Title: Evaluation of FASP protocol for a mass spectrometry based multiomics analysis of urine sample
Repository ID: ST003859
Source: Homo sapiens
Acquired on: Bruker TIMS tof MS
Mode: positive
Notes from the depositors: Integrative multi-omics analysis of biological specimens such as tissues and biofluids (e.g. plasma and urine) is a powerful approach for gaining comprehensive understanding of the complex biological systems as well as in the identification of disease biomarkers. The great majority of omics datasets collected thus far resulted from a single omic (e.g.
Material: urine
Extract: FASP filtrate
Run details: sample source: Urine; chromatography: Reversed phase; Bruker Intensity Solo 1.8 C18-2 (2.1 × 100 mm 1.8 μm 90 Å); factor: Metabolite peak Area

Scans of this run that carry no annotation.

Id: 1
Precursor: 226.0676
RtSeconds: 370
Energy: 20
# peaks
(41.0385 20%)
(43.0157 6%)
(43.9907 7%)
(44.0484 18%)
(50.0149 5%)
(51.0228 12%)
(52.0292 13%)
(53.0386 19%)
(55.0177 10%)
(57.0352 8%)
(65.0377 23%)
(67.0526 10%)
(72.0516 5%)
(107.0709 5%)
(108.0243 4%)
(108.0388 4%)
(121.0618 4%)
(123.0415 16%)
(151.0372 100%)
(152.0393 19%)
(166.1201 5%)
(209.0804 4%)
//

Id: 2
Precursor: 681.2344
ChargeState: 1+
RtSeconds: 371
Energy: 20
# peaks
(70.0648 8%)
(116.0666 6%)
(121.0813 7%)
(134.0244 6%)
(148.1113 9%)
(164.0674 26%)
(168.0645 5%)
(174.0977 6%)
(176.0663 12%)
(251.1440 7%)
(255.1091 7%)
(296.9834 5%)
(339.1624 10%)
(340.0949 13%)
(340.1677 14%)
(343.0976 5%)
(384.1870 100%)
(385.1897 20%)
(560.2160 83%)
(561.2191 19%)
(600.4625 6%)
(681.2398 6%)
//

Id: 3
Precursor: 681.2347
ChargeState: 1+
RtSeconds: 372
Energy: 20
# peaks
(96.0793 8%)
(120.0770 9%)
(148.1108 11%)
(151.0381 7%)
(176.0676 14%)
(177.0629 8%)
(187.0674 8%)
(194.9925 10%)
(211.1606 9%)
(255.1090 17%)
(267.1425 8%)
(291.0408 8%)
(311.0617 9%)
(339.1634 10%)
(384.1875 100%)
(385.1895 22%)
(385.2271 8%)
(400.0317 10%)
(459.3269 8%)
(484.1430 8%)
(560.2160 93%)
(561.2206 25%)
//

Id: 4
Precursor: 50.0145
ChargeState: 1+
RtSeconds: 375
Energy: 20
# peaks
(44.5253 2%)
(45.6758 2%)
(50.0150 100%)
//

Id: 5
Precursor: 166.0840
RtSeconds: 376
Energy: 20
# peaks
(41.0377 48%)
(43.0175 13%)
(43.0536 100%)
(43.3249 4%)
(49.1503 2%)
(51.0232 10%)
(52.6928 2%)
(58.0022 2%)
(64.3861 2%)
(91.0450 13%)
(92.6809 2%)
(110.0562 10%)
(115.8164 2%)
(120.5750 2%)
(130.7820 2%)
(161.8349 3%)
(163.0849 2%)
//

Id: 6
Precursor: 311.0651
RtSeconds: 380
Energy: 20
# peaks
(41.0391 5%)
(43.0171 6%)
(44.0495 9%)
(45.0325 5%)
(56.0486 11%)
(62.0588 6%)
(85.0469 5%)
(88.0380 4%)
(97.0090 4%)
(110.0587 4%)
(120.0401 5%)
(120.9924 6%)
(121.0654 4%)
(125.0022 6%)
(130.0477 8%)
(134.0602 5%)
(148.0369 11%)
(152.0131 16%)
(162.0179 8%)
(170.0778 6%)
(180.0089 100%)
(185.0808 4%)
//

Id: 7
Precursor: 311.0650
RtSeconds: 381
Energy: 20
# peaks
(41.0394 7%)
(43.0169 9%)
(45.0327 5%)
(56.0488 14%)
(60.0444 12%)
(60.0795 8%)
(70.0289 6%)
(84.0436 6%)
(88.0378 5%)
(108.0426 10%)
(109.0632 6%)
(120.0418 11%)
(124.0197 11%)
(125.0033 7%)
(136.0366 5%)
(148.0380 16%)
(152.0146 28%)
(162.0206 10%)
(178.0288 10%)
(180.0088 100%)
(181.0106 12%)
(206.0242 29%)
//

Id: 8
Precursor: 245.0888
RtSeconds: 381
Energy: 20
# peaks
(41.0385 29%)
(42.0335 20%)
(43.0157 28%)
(44.0480 23%)
(46.0660 22%)
(56.0496 44%)
(57.0326 24%)
(60.0435 24%)
(60.0800 30%)
(62.0593 22%)
(67.0527 17%)
(70.0272 80%)
(85.0278 100%)
(99.0445 17%)
(105.0440 18%)
(106.0634 21%)
(121.0487 17%)
(121.0972 17%)
(125.0985 17%)
(129.0996 18%)
(164.0712 20%)
(180.1373 19%)
//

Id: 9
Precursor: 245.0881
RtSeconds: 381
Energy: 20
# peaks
(41.0382 37%)
(42.0324 14%)
(43.0166 47%)
(44.0492 20%)
(46.0640 51%)
(55.0178 21%)
(55.0535 100%)
(57.0331 13%)
(60.0792 24%)
(65.0382 26%)
(67.0528 13%)
(70.0266 34%)
(83.0837 14%)
(85.0287 15%)
(86.0951 47%)
(86.9928 16%)
(105.0679 17%)
(143.0697 15%)
(149.0450 14%)
(164.0670 35%)
(174.1637 16%)
(178.9171 16%)
//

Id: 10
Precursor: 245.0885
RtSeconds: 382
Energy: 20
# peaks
(41.0386 32%)
(43.0186 27%)
(43.0538 29%)
(44.0488 61%)
(46.0644 30%)
(56.0496 85%)
(57.0680 39%)
(60.0798 21%)
(67.0395 32%)
(70.0280 100%)
(81.0703 19%)
(85.0268 92%)
(86.0963 45%)
(115.0518 29%)
(130.0658 23%)
(132.0428 24%)
(137.0577 21%)
(149.0466 18%)
(175.1072 21%)
(187.0954 19%)
(192.1345 29%)
(210.1453 19%)
//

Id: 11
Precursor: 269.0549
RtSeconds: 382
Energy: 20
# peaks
(43.0178 100%)
(43.0550 58%)
(44.0566 68%)
(54.0324 71%)
(55.0517 83%)
(69.0335 56%)
(70.0639 95%)
(73.0310 63%)
(81.0687 64%)
(86.0596 56%)
(91.0555 69%)
(117.0685 50%)
(119.0464 57%)
(140.0142 57%)
(140.0650 81%)
(141.0673 71%)
(179.0916 98%)
(180.0085 89%)
(181.0080 88%)
(184.0658 58%)
(205.0947 75%)
(225.1026 62%)
//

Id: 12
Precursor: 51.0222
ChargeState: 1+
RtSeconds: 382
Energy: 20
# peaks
(50.0144 100%)
(51.0218 51%)
//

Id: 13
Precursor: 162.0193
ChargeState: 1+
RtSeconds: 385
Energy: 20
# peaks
(51.0224 100%)
(63.0212 67%)
(65.0373 67%)
(68.9855 11%)
(77.0018 11%)
(78.0464 72%)
(118.0631 66%)
//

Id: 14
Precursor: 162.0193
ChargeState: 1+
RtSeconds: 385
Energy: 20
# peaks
(45.0461 100%)
(55.0215 15%)
(76.9907 13%)
(91.0899 13%)
(102.0708 13%)
(132.9116 13%)
(159.9747 13%)
//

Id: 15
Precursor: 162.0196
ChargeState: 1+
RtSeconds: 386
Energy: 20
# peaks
(43.0225 53%)
(53.8929 9%)
(63.0887 9%)
(80.0458 60%)
(96.0428 100%)
(107.0465 35%)
(146.9519 9%)
(150.9262 9%)
//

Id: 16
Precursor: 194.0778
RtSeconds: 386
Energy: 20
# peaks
(40.0291 15%)
(41.0376 100%)
(42.0336 18%)
(43.0165 15%)
(45.0332 19%)
(50.0148 18%)
(52.0295 14%)
(53.0446 22%)
(55.0528 14%)
(58.0274 18%)
(61.0111 14%)
(65.0373 32%)
(84.0432 21%)
(112.1099 24%)
(125.0583 20%)
(137.0349 16%)
(149.0796 17%)
(149.1068 35%)
(152.0593 18%)
(153.0546 30%)
(163.0386 22%)
(194.0803 8%)
//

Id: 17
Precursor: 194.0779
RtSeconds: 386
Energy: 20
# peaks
(44.0130 19%)
(45.2265 5%)
(45.8800 5%)
(50.0144 25%)
(53.0378 100%)
(63.0215 22%)
(65.0371 19%)
(68.5540 5%)
(69.0325 6%)
(71.1655 6%)
(78.7689 5%)
(88.5637 5%)
(88.6125 5%)
(90.0428 24%)
(95.5735 5%)
(121.0258 24%)
(149.1068 27%)
(166.1212 18%)
(167.2378 6%)
(177.1031 19%)
(194.0782 35%)
//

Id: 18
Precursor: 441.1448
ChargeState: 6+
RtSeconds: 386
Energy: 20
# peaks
(43.0166 13%)
(43.0528 10%)
(45.0334 23%)
(57.0692 32%)
(71.0107 11%)
(84.0437 26%)
(107.9968 13%)
(123.1148 10%)
(124.0374 18%)
(131.0320 10%)
(136.0721 19%)
(147.0749 13%)
(209.0598 10%)
(211.1324 11%)
(220.0943 10%)
(246.1438 11%)
(247.1049 32%)
(265.1140 22%)
(267.1157 14%)
(288.0688 100%)
(289.0738 16%)
(423.1307 20%)
//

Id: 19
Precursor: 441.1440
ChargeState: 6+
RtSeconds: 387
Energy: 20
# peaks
(45.0326 22%)
(56.0486 8%)
(68.0203 6%)
(84.0428 22%)
(107.0480 8%)
(121.0541 6%)
(121.0627 6%)
(130.0480 12%)
(136.0740 21%)
(146.0220 6%)
(191.0752 6%)
(219.1113 8%)
(242.0599 7%)
(248.0892 13%)
(249.0829 8%)
(260.0710 6%)
(264.1237 7%)
(288.0667 100%)
(289.0700 11%)
(306.0764 16%)
(422.1319 11%)
(423.1352 16%)
//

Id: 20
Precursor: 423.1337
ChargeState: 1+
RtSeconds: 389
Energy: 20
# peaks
(41.0378 96%)
(43.0537 45%)
(45.0322 100%)
(55.0554 54%)
(84.0418 50%)
(107.0833 49%)
(120.0802 48%)
(147.0410 45%)
(152.0597 54%)
(152.9861 60%)
(158.0682 45%)
(210.0726 47%)
(213.1035 47%)
(215.1133 45%)
(223.1042 78%)
(229.0984 47%)
(231.1460 44%)
(235.1037 49%)
(247.1422 66%)
(249.0737 59%)
(249.0918 80%)
(288.0670 72%)
//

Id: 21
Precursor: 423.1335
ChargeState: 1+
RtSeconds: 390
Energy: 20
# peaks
(61.0381 40%)
(71.0862 43%)
(85.1005 43%)
(120.0796 100%)
(121.0972 40%)
(128.9977 57%)
(130.0635 36%)
(136.9688 42%)
(159.0275 63%)
(177.0527 46%)
(202.0808 39%)
(246.0684 37%)
(246.1452 71%)
(247.0506 40%)
(247.1060 64%)
(248.0900 38%)
(266.0769 38%)
(287.0809 40%)
(288.0722 42%)
(330.1763 46%)
(362.0784 37%)
(423.1348 37%)
//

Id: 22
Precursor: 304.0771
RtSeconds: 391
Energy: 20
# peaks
(43.0198 12%)
(46.0640 19%)
(55.0167 12%)
(55.0531 48%)
(57.0318 16%)
(59.0723 12%)
(60.0794 11%)
(85.0276 13%)
(130.0628 35%)
(131.0666 17%)
(139.0382 18%)
(141.0540 13%)
(144.0397 11%)
(145.0629 13%)
(158.0585 16%)
(170.0579 15%)
(185.0457 30%)
(186.0557 11%)
(229.0712 100%)
(230.0754 30%)
(240.0647 19%)
(268.0533 12%)
//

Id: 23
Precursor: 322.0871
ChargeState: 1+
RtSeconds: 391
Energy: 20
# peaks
(43.0163 49%)
(45.0332 54%)
(70.0639 70%)
(84.0518 53%)
(103.0625 50%)
(107.0848 45%)
(117.0548 66%)
(120.0495 48%)
(121.0604 46%)
(128.0486 54%)
(143.0646 50%)
(145.0719 61%)
(145.0851 50%)
(154.0607 48%)
(158.0563 59%)
(161.0444 83%)
(175.0771 48%)
(176.0688 100%)
(188.0688 72%)
(216.0637 72%)
(230.0828 64%)
(322.0876 60%)
//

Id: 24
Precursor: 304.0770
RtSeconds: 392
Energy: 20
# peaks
(43.0176 31%)
(44.0127 17%)
(44.0483 25%)
(56.0555 19%)
(58.0643 20%)
(60.0808 17%)
(70.0732 18%)
(81.0690 22%)
(85.0271 69%)
(103.0525 28%)
(129.0548 21%)
(130.0638 58%)
(144.0417 23%)
(157.0498 54%)
(158.0589 22%)
(186.0520 54%)
(200.0682 20%)
(214.0472 25%)
(227.1246 19%)
(229.0696 100%)
(240.0611 24%)
(268.0573 20%)
//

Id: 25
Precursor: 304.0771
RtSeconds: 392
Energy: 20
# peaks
(43.0165 13%)
(46.0660 11%)
(55.0541 11%)
(57.0322 10%)
(60.0799 18%)
(82.0727 12%)
(85.0278 23%)
(130.0635 37%)
(141.0529 14%)
(157.0495 20%)
(158.0580 10%)
(160.0735 22%)
(161.0462 14%)
(172.0358 11%)
(185.0453 25%)
(186.0538 24%)
(187.0595 26%)
(200.0675 27%)
(201.1015 10%)
(227.1259 12%)
(229.0708 100%)
(230.0750 31%)
//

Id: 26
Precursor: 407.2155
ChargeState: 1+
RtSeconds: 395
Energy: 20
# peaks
(44.0484 10%)
(85.0275 16%)
(113.0771 10%)
(121.0626 8%)
(125.0916 9%)
(127.0841 9%)
(135.1146 10%)
(136.0737 9%)
(153.0891 8%)
(163.0352 9%)
(184.0406 10%)
(188.0670 12%)
(212.1454 9%)
(216.0601 8%)
(227.1255 17%)
(230.1196 10%)
(233.0726 16%)
(237.1099 10%)
(344.0704 9%)
(349.1100 10%)
(352.0435 12%)
(407.2160 100%)
//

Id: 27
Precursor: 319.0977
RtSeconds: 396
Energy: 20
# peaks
(41.0383 6%)
(43.0172 70%)
(45.0323 22%)
(45.0397 5%)
(55.0166 7%)
(57.0326 56%)
(60.0441 6%)
(60.0796 8%)
(71.0474 5%)
(73.0269 9%)
(113.0203 13%)
(115.0514 6%)
(121.0623 5%)
(125.0549 6%)
(126.0886 6%)
(133.0475 6%)
(135.0672 5%)
(141.0160 13%)
(143.0688 100%)
(179.0491 5%)
(205.1129 5%)
(241.1398 12%)
//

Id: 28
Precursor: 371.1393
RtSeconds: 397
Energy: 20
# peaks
(43.0176 9%)
(45.0330 100%)
(56.9646 9%)
(59.0483 10%)
(103.0366 19%)
(123.0897 11%)
(131.0606 9%)
(133.0850 11%)
(134.0282 13%)
(147.0890 12%)
(149.1043 51%)
(159.0260 13%)
(177.0987 24%)
(177.1381 11%)
(194.0495 23%)
(194.0788 13%)
(195.0608 12%)
(195.1106 60%)
(195.1326 11%)
(222.0545 9%)
(242.0729 10%)
(354.2003 17%)
//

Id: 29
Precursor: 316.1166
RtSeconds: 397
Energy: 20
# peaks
(41.0380 14%)
(41.0449 18%)
(55.0542 16%)
(57.0331 12%)
(59.0493 18%)
(60.0799 31%)
(63.0062 16%)
(73.0269 15%)
(85.0274 54%)
(86.0318 28%)
(106.0471 13%)
(125.0212 40%)
(142.9837 13%)
(153.0906 15%)
(157.1189 14%)
(167.0689 13%)
(201.1011 13%)
(209.0411 100%)
(210.0439 21%)
(241.1423 14%)
(257.0450 22%)
(269.0906 17%)
//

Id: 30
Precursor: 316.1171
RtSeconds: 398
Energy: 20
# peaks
(41.0377 11%)
(43.0171 18%)
(43.0536 9%)
(44.0495 12%)
(51.0230 12%)
(55.0169 16%)
(57.0330 9%)
(60.0794 21%)
(61.0765 8%)
(63.3713 7%)
(69.0692 23%)
(79.0169 9%)
(85.0264 51%)
(123.0803 7%)
(125.0206 29%)
(144.1000 16%)
(150.0561 7%)
(172.0715 7%)
(184.0701 8%)
(209.0419 100%)
(241.1399 15%)
(316.1162 31%)
//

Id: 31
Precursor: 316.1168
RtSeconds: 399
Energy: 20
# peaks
(41.0387 7%)
(43.0169 21%)
(43.0301 8%)
(44.0495 10%)
(51.0207 10%)
(52.0301 11%)
(53.0383 8%)
(57.0334 10%)
(58.0648 13%)
(60.0801 33%)
(65.0386 11%)
(69.0691 11%)
(85.0273 66%)
(91.0537 7%)
(125.0215 15%)
(141.0527 9%)
(155.0155 11%)
(209.0416 100%)
(210.0453 17%)
(257.0452 14%)
(257.1348 7%)
(316.1162 36%)
//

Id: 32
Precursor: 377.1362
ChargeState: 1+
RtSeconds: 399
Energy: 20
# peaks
(43.0166 19%)
(44.0483 9%)
(44.0586 8%)
(55.0541 10%)
(70.0640 12%)
(72.0796 9%)
(119.0509 9%)
(135.0417 10%)
(137.1120 8%)
(154.0821 8%)
(162.0213 11%)
(167.0688 12%)
(168.0274 9%)
(201.0391 10%)
(202.0849 15%)
(223.0977 8%)
(261.1227 17%)
(303.1474 9%)
(319.1375 17%)
(320.1381 15%)
(341.1212 9%)
(377.1369 100%)
//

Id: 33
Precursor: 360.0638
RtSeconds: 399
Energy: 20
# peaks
(43.0169 72%)
(44.0490 82%)
(45.0332 31%)
(46.0375 30%)
(70.0619 39%)
(71.0450 32%)
(84.0797 33%)
(86.0949 41%)
(87.0962 28%)
(98.0571 32%)
(99.0542 30%)
(110.0345 30%)
(120.0633 34%)
(130.0475 36%)
(166.0514 36%)
(177.0887 28%)
(183.0590 29%)
(183.0821 42%)
(184.0349 94%)
(193.9995 37%)
(238.0518 30%)
(313.1260 100%)
//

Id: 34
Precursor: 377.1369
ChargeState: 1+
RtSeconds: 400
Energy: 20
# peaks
(41.0381 13%)
(43.0175 22%)
(57.0308 18%)
(70.0655 11%)
(72.0793 15%)
(85.0246 13%)
(107.0477 11%)
(115.0511 20%)
(132.0418 16%)
(146.0958 13%)
(155.1236 10%)
(170.0526 11%)
(188.0685 11%)
(202.0860 21%)
(215.1372 14%)
(229.1168 12%)
(233.0899 18%)
(240.1087 11%)
(241.0549 11%)
(248.0741 12%)
(261.0850 22%)
(377.1365 100%)
//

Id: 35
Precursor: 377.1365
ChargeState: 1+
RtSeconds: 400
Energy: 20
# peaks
(43.0174 6%)
(68.0487 6%)
(136.0738 6%)
(144.0775 6%)
(145.0601 6%)
(146.0577 12%)
(149.0972 6%)
(155.0824 7%)
(156.0650 6%)
(160.0936 6%)
(161.0920 7%)
(198.1259 6%)
(202.0838 10%)
(239.0729 6%)
(243.0745 7%)
(244.1316 7%)
(279.1054 6%)
(289.1139 8%)
(317.1443 7%)
(319.1291 7%)
(322.6831 6%)
(377.1372 100%)
//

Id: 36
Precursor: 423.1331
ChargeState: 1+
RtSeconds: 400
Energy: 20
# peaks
(55.0165 57%)
(55.0540 56%)
(57.0322 66%)
(86.0950 49%)
(105.0685 54%)
(120.0513 67%)
(127.0379 100%)
(144.0416 62%)
(145.0473 64%)
(146.0542 55%)
(184.0728 63%)
(201.0859 79%)
(227.1236 61%)
(229.1269 55%)
(245.0739 54%)
(246.0703 67%)
(247.0935 80%)
(283.1059 49%)
(287.0830 96%)
(293.1149 69%)
(405.1646 74%)
(414.6996 58%)
//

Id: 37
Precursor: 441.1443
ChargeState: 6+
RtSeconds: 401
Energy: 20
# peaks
(45.0328 65%)
(84.0437 25%)
(91.0523 22%)
(97.0276 13%)
(101.0694 14%)
(109.7861 14%)
(124.0466 13%)
(129.0637 27%)
(130.0476 100%)
(136.0734 70%)
(150.0894 16%)
(195.0837 15%)
(219.1121 15%)
(247.1035 58%)
(247.1989 15%)
(264.1207 14%)
(265.1137 49%)
(265.1480 19%)
(287.0854 16%)
(288.0665 73%)
(290.0670 16%)
(423.1316 28%)
//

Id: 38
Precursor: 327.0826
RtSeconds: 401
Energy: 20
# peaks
(45.0329 79%)
(53.0388 32%)
(57.0334 26%)
(58.0646 28%)
(60.0794 29%)
(67.0538 40%)
(69.0325 27%)
(71.0849 32%)
(72.0817 33%)
(86.0317 30%)
(106.0627 33%)
(116.0459 31%)
(134.0461 37%)
(137.0943 83%)
(139.0826 27%)
(152.0681 88%)
(159.0772 27%)
(165.0882 100%)
(182.0492 36%)
(196.4740 27%)
(208.0266 37%)
(241.0941 27%)
//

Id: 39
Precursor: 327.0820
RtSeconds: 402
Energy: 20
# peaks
(44.0494 34%)
(60.0787 32%)
(61.0392 30%)
(69.0520 31%)
(70.0495 21%)
(70.0639 22%)
(79.0539 32%)
(81.0693 40%)
(85.0306 31%)
(86.0961 35%)
(107.0820 23%)
(134.0589 52%)
(137.0946 67%)
(141.0653 25%)
(147.0775 25%)
(151.9666 21%)
(152.0681 80%)
(162.0509 22%)
(165.0887 100%)
(182.0468 63%)
(208.0268 25%)
(214.0207 21%)
//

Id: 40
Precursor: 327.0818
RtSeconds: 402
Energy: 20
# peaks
(45.0332 59%)
(46.0641 40%)
(58.0355 27%)
(59.0723 35%)
(60.0800 34%)
(70.0660 37%)
(84.0792 45%)
(85.0281 54%)
(93.0698 25%)
(106.0629 39%)
(122.0585 27%)
(134.0561 51%)
(137.0400 31%)
(137.0930 25%)
(150.0518 67%)
(152.0685 92%)
(165.0883 100%)
(182.0451 97%)
(186.0842 32%)
(208.0269 41%)
(211.0715 32%)
(267.1182 34%)
//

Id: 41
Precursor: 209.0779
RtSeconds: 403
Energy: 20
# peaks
(41.0382 52%)
(45.0325 26%)
(51.0217 85%)
(52.0253 36%)
(53.0380 21%)
(54.0405 28%)
(55.0168 53%)
(56.0486 21%)
(66.0082 30%)
(67.0540 38%)
(69.0689 26%)
(78.0441 25%)
(103.0517 23%)
(107.0476 23%)
(119.0480 22%)
(121.0621 22%)
(123.0430 21%)
(131.0469 100%)
(145.1174 22%)
(147.0437 34%)
(154.0625 27%)
(191.0637 29%)
//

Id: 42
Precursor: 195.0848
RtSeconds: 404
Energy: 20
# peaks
(42.0332 100%)
(42.9004 10%)
(43.0173 13%)
(44.0496 24%)
(55.0171 20%)
(68.0369 30%)
(71.0686 17%)
(78.0342 22%)
(110.0709 26%)
(121.0246 21%)
(135.0799 15%)
(138.0645 56%)
(148.0920 20%)
(149.1085 19%)
(150.1259 15%)
(151.0459 22%)
(152.0555 24%)
(195.0870 15%)
//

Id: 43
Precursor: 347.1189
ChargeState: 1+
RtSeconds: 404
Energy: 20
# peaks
(43.0171 28%)
(43.0543 36%)
(67.0604 29%)
(81.0719 23%)
(128.0605 37%)
(139.0716 24%)
(162.0511 21%)
(167.1032 22%)
(171.0893 35%)
(171.1037 21%)
(181.0869 26%)
(182.0780 26%)
(194.0781 21%)
(199.0806 26%)
(207.0826 20%)
(244.0903 24%)
(269.0959 25%)
(287.0974 42%)
(301.1158 34%)
(329.1063 21%)
(330.0909 22%)
(347.1212 100%)
//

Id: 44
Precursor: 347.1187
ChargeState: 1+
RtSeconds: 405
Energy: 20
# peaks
(43.0175 30%)
(44.0492 18%)
(46.0633 23%)
(57.0688 38%)
(65.0337 20%)
(130.9585 17%)
(141.0691 18%)
(144.0433 20%)
(182.0767 18%)
(189.0547 20%)
(192.0925 17%)
(195.0953 17%)
(196.0737 26%)
(226.0824 23%)
(241.0949 19%)
(267.1101 20%)
(269.0868 21%)
(284.0889 24%)
(287.1028 34%)
(312.0796 23%)
(319.1223 24%)
(347.1195 100%)
//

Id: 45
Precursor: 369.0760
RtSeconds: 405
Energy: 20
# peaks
(41.0381 5%)
(42.0335 6%)
(43.0176 11%)
(45.0328 23%)
(46.9940 6%)
(57.0323 13%)
(67.0539 5%)
(70.0650 6%)
(116.0597 9%)
(117.0311 24%)
(118.0334 6%)
(142.0607 8%)
(145.0260 76%)
(146.0295 9%)
(147.0413 11%)
(149.0580 23%)
(177.0524 59%)
(178.0547 13%)
(193.0467 100%)
(194.0490 13%)
(195.0598 6%)
(196.0931 6%)
//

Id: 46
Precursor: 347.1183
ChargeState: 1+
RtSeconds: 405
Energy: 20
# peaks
(43.0178 33%)
(43.0540 23%)
(44.0488 39%)
(45.0334 28%)
(55.0172 35%)
(55.0539 58%)
(60.0801 33%)
(85.0273 31%)
(86.0950 25%)
(140.0481 24%)
(144.1057 24%)
(164.0679 30%)
(166.0487 24%)
(199.0847 32%)
(201.1205 27%)
(227.1141 36%)
(241.0965 26%)
(242.1049 30%)
(287.0986 63%)
(301.1150 32%)
(319.1259 28%)
(347.1193 100%)
//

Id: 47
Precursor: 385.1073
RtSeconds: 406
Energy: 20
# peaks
(45.0330 55%)
(53.0026 20%)
(86.0954 23%)
(115.0377 19%)
(119.0848 36%)
(123.0416 62%)
(131.0468 64%)
(132.0514 19%)
(133.0993 56%)
(145.0619 30%)
(146.0576 37%)
(147.0398 20%)
(149.0571 100%)
(150.0600 26%)
(154.0662 19%)
(159.0737 21%)
(175.1450 68%)
(190.0856 23%)
(191.0665 49%)
(209.0797 33%)
(209.1267 18%)
(210.1081 21%)
//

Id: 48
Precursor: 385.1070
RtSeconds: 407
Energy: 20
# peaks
(45.0332 44%)
(55.0538 15%)
(56.0487 17%)
(57.0325 16%)
(89.0590 14%)
(104.0561 17%)
(113.0213 13%)
(119.0837 20%)
(123.0440 15%)
(126.0183 15%)
(131.0468 53%)
(133.0986 20%)
(147.0424 16%)
(149.0575 100%)
(163.0727 14%)
(175.1460 61%)
(191.0664 31%)
(192.1018 14%)
(193.1557 16%)
(208.0970 19%)
(209.0365 14%)
(209.0770 44%)
//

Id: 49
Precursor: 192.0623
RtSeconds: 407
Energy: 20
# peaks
(42.0328 7%)
(43.0168 15%)
(51.0209 9%)
(53.0449 9%)
(55.9336 6%)
(56.9642 7%)
(62.2242 6%)
(65.0374 6%)
(84.0790 10%)
(91.0536 6%)
(95.0471 7%)
(105.0681 4%)
(115.0502 7%)
(117.0578 8%)
(118.0631 7%)
(119.0472 6%)
(122.0222 6%)
(136.0444 5%)
(146.0576 100%)
(158.1081 5%)
(164.1051 6%)
(175.0823 5%)
//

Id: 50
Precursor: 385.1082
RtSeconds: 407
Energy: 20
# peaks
(41.0389 13%)
(42.0416 13%)
(43.0180 51%)
(43.0577 14%)
(45.0323 23%)
(67.0530 25%)
(103.0520 42%)
(117.0689 14%)
(119.0842 13%)
(123.0428 24%)
(130.0697 14%)
(131.0467 73%)
(133.0990 54%)
(145.0152 13%)
(146.0581 22%)
(147.0406 24%)
(149.0567 100%)
(166.0835 15%)
(175.1459 43%)
(191.0667 45%)
(209.0777 97%)
(209.1263 15%)
//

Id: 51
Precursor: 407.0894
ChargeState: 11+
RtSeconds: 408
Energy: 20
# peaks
(43.0174 49%)
(55.0519 17%)
(67.0538 27%)
(69.0666 18%)
(128.0584 16%)
(152.0304 15%)
(159.0797 16%)
(177.1593 15%)
(188.1060 25%)
(195.1336 34%)
(200.1028 17%)
(203.0671 14%)
(213.0509 17%)
(230.1176 14%)
(231.0597 70%)
(232.0952 20%)
(233.0753 26%)
(233.1126 19%)
(238.9630 14%)
(301.1193 22%)
(362.1770 15%)
(407.0882 100%)
//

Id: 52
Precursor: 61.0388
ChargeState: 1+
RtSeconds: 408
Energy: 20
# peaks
(61.0089 100%)
//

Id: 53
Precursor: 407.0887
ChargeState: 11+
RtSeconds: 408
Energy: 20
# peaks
(65.0384 18%)
(108.0437 19%)
(108.0798 21%)
(129.0339 18%)
(131.0466 23%)
(134.0337 23%)
(135.1117 17%)
(183.1486 24%)
(192.0626 21%)
(195.0256 19%)
(199.0224 23%)
(207.0215 17%)
(213.0922 17%)
(215.0928 21%)
(222.0479 19%)
(230.1372 20%)
(231.0593 100%)
(231.1084 24%)
(233.0790 18%)
(243.1261 20%)
(407.0878 59%)
(409.1080 18%)
//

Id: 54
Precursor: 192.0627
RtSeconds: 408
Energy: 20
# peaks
(51.0225 7%)
(53.0399 8%)
(55.4574 4%)
(58.9949 10%)
(59.0485 8%)
(65.0384 21%)
(77.0376 5%)
(85.0639 7%)
(91.0512 6%)
(92.0468 9%)
(105.0682 13%)
(115.0533 13%)
(116.0468 10%)
(117.0558 8%)
(117.0680 8%)
(119.0469 4%)
(128.0481 8%)
(142.0713 6%)
(145.0493 12%)
(146.0576 100%)
(147.0609 26%)
(147.0753 6%)
//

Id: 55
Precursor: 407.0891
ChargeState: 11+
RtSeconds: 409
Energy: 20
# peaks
(40.9596 28%)
(44.0607 30%)
(61.0089 37%)
(71.0142 36%)
(109.0495 48%)
(110.0228 34%)
(117.0667 37%)
(133.0991 74%)
(146.7422 41%)
(159.0776 30%)
(171.0766 41%)
(195.0973 100%)
(195.1325 34%)
(202.1254 39%)
(230.0488 30%)
(231.0596 66%)
(232.0609 68%)
(233.0579 30%)
(313.1238 31%)
(317.0918 33%)
(407.0878 54%)
(415.0580 38%)
//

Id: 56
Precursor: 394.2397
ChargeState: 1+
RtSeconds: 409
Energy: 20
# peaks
(41.0469 85%)
(43.0157 54%)
(43.0539 63%)
(45.0334 89%)
(57.0310 97%)
(94.0520 58%)
(98.0947 59%)
(99.0810 61%)
(105.0695 57%)
(113.0939 100%)
(136.0741 85%)
(166.0851 56%)
(178.1758 56%)
(183.0650 55%)
(184.1141 63%)
(192.0601 60%)
(202.1072 58%)
(216.0718 54%)
(219.1051 55%)
(235.1541 59%)
(267.9672 66%)
(291.1516 55%)
//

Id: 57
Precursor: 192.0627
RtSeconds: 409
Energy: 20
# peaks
(41.0398 13%)
(43.0196 16%)
(53.0388 15%)
(56.9633 11%)
(65.0362 9%)
(74.0555 14%)
(79.0522 16%)
(92.0552 18%)
(95.0838 13%)
(104.0461 14%)
(116.0453 18%)
(117.0567 40%)
(118.0631 13%)
(119.0480 18%)
(119.0951 10%)
(133.0279 11%)
(133.0750 14%)
(146.0567 100%)
(151.0782 10%)
(163.0465 11%)
(165.0519 13%)
(183.0718 12%)
//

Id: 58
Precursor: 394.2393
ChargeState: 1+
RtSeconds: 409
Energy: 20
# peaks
(105.0670 52%)
(110.0804 56%)
(122.0585 46%)
(137.0931 46%)
(156.1157 55%)
(157.0599 49%)
(161.0558 46%)
(164.0781 48%)
(189.1007 45%)
(193.0833 54%)
(199.0842 46%)
(204.0792 49%)
(207.1579 56%)
(217.0794 51%)
(218.0766 47%)
(219.0741 92%)
(221.0838 51%)
(235.1542 69%)
(236.1554 65%)
(263.1452 74%)
(267.0733 60%)
(394.2346 100%)
//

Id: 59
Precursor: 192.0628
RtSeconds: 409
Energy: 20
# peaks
(46.9941 6%)
(51.0224 24%)
(52.0252 7%)
(53.0002 9%)
(65.0378 14%)
(66.4395 2%)
(69.0322 8%)
(80.0279 6%)
(80.0479 6%)
(91.0509 14%)
(91.0601 8%)
(95.0468 7%)
(102.0427 7%)
(108.0653 6%)
(116.0479 8%)
(117.0547 13%)
(118.0615 16%)
(146.0574 100%)
(148.0719 8%)
//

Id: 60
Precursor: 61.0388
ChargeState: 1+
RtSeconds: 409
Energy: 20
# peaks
(43.9860 100%)
//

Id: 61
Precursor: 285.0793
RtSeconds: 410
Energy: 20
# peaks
(43.0173 77%)
(43.0529 34%)
(44.9785 45%)
(45.0343 48%)
(51.9392 29%)
(55.0168 40%)
(60.0439 84%)
(65.0363 37%)
(74.0301 31%)
(109.0984 30%)
(154.0567 38%)
(159.1176 34%)
(176.1169 37%)
(180.1082 37%)
(196.0651 36%)
(198.0199 30%)
(223.0834 30%)
(236.0608 37%)
(239.2087 35%)
(252.0738 31%)
(267.1197 35%)
(285.0825 100%)
//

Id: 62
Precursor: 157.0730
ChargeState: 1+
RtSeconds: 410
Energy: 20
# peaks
(44.9804 26%)
(44.9985 7%)
(53.0380 100%)
(63.0222 33%)
(101.0729 7%)
(130.0641 28%)
//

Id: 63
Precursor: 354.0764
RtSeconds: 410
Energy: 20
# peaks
(41.0379 18%)
(42.0336 19%)
(43.0175 17%)
(57.0687 29%)
(59.0459 22%)
(61.0409 17%)
(113.0208 17%)
(117.0306 21%)
(129.0440 18%)
(130.0498 18%)
(132.0426 60%)
(132.0793 16%)
(160.0365 35%)
(177.0523 33%)
(177.0634 24%)
(178.0477 100%)
(188.0774 18%)
(192.0628 20%)
(193.0839 20%)
(235.0944 19%)
(266.0257 20%)
(354.0773 20%)
//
